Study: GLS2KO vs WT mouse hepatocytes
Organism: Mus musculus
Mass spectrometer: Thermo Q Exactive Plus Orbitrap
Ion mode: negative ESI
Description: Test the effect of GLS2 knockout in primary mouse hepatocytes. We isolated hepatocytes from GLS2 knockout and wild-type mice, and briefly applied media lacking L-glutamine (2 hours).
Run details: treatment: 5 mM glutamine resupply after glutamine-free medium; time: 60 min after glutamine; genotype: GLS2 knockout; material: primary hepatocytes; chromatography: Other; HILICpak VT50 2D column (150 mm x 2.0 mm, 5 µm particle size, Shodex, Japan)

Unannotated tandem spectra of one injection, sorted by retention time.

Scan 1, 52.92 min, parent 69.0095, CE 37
69.010 100
51.732 22

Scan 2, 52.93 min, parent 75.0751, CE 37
72.993 100

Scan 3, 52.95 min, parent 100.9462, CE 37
100.946 100
84.951 4

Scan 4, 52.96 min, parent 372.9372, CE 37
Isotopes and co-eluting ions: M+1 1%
126.905 100

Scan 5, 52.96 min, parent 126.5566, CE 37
127.049 1
126.905 100

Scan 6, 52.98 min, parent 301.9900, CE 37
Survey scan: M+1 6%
126.905 100
64.316 6

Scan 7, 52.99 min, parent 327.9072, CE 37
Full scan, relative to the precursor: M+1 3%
126.905 100

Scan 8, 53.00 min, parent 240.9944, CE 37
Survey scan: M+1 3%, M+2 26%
216.777 5
124.893 6
75.009 100
51.988 5

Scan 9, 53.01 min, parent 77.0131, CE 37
77.013 100
72.097 95
65.765 58
59.869 56
56.264 51

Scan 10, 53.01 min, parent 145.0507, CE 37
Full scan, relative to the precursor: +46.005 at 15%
94.865 100
75.432 93
70.648 96
69.326 93

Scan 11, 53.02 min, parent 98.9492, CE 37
98.949 100
82.954 4

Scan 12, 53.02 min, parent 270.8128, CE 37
126.905 100
